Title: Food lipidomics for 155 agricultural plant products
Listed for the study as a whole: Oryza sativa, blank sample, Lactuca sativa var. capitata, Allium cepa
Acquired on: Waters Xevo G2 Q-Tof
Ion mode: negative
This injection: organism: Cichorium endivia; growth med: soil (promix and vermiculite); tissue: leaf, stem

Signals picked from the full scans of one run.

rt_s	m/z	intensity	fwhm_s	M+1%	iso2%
312	134.895	2.2e2	6	-	-
313	992.497	4.0e2	9	-	-
313	983.541	3.6e2	12	-	-
313	142.881	1.5e2	15	-	-
315	938.297	6.6e2	8	-	-
315	1038.457	3.5e2	9	-	-
315	985.541	2.6e2	9	-	-
315	974.546	2.0e2	11	-	-
316	1082.402	7.0e2	11	66	-
316	1071.369	3.5e2	6	-	-
316	322.720	3.0e2	9	-	-
317	967.545	2.0e2	9	-	-
319	769.573	6.3e2	8	-	-
319	1023.521	6.0e2	7	-	-
319	1007.550	4.8e2	9	-	-
319	1045.695	4.7e2	6	-	-
319	1002.580	4.7e2	9	-	-
319	1004.552	2.9e2	10	-	-
319	966.527	2.8e2	7	-	-
319	996.577	2.5e2	6	-	-
320	1002.654	7.0e2	8	-	-
320	961.557	4.6e2	6	-	-
320	1046.711	3.5e2	4	57	-
320	927.516	6.7e2	3	-	-
320	1021.560	2.8e2	13	-	-
320	915.691	2.0e2	4	-	-
321	752.567	4.7e2	4	-	-
321	1036.568	3.2e2	10	96	-
321	784.589	3.0e2	6	-	-
321	1017.541	1.8e2	3	-	-
322	763.601	4.5e2	3	-	-
322	1050.523	2.8e2	9	-	-
323	109.038	4.9e2	4	-	-
323	826.554	4.2e2	4	-	-
323	197.804	3.2e2	10	-	-
323	1111.520	2.4e2	3	-	-
323	987.536	4.5e2	3	-	-
323	881.634	4.2e2	3	-	-
323	738.645	3.8e2	2	-	-
323	802.563	3.4e2	3	-	-
323	1016.541	2.5e2	1	-	-
323	834.467	2.1e2	3	-	-
323	840.569	1.7e2	8	-	-
323	100.935	5.9e2	3	-	-
323	857.616	2.8e2	2	-	-
323	864.673	7.4e2	4	42	-
323	721.616	2.9e2	2	-	-
323	981.546	2.1e2	2	-	-
324	869.603	7.1e2	4	-	-
324	988.527	3.7e2	3	-	-
324	769.584	3.6e2	6	-	-
324	520.444	2.6e2	2	-	-
324	1173.072	2.2e2	4	-	-
324	893.640	1.9e2	4	-	-
324	883.561	1.8e2	3	-	-
324	695.466	7.1e2	8	-	-
324	1112.535	4.9e2	3	-	-
324	753.627	3.2e2	3	-	-
324	781.601	3.1e2	3	-	-
324	987.662	3.0e2	3	-	-
324	1111.541	2.4e2	2	-	-
324	741.610	1.9e2	3	-	-
324	856.612	1.7e2	6	-	-
324	751.624	4.6e2	5	-	-
324	829.612	4.6e2	1	-	-
324	740.616	2.7e2	4	-	-
324	676.563	2.7e2	4	-	-
324	144.883	2.3e2	3	-	-
324	846.451	1.9e2	5	-	-
325	734.550	6.8e2	3	45	-
325	750.642	6.6e2	2	-	-
325	826.675	6.5e2	3	45	-
325	865.655	2.8e2	4	-	-
325	952.521	2.3e2	3	-	-
325	1370.181	1.7e2	2	-	-
325	751.641	5.8e2	3	-	-
325	780.619	4.9e2	3	-	-
325	1204.076	4.3e2	2	-	-
325	743.607	3.2e2	4	-	-
325	755.615	3.0e2	5	-	-
325	1203.073	2.8e2	5	-	-
325	929.525	2.3e2	3	-	-
325	742.624	1.9e2	4	-	-
326	780.596	6.5e2	4	-	-
326	720.616	3.9e2	5	-	-
326	320.720	2.0e2	5	-	-
326	830.594	2.0e2	6	-	-
326	169.879	1.7e2	4	-	-
326	106.040	1.5e2	6	-	-
326	767.628	4.3e2	5	36	-
326	884.639	2.7e2	6	-	-
326	1079.754	2.7e2	4	-	-
326	706.591	2.3e2	3	-	-
326	696.613	2.1e2	4	-	-
327	696.620	2.6e2	3	-	-
327	493.463	5.7e2	4	-	-
327	197.808	2.5e2	4	-	-
327	726.614	2.5e2	6	-	-
327	182.839	2.3e2	7	-	-
327	859.620	2.2e2	4	-	-
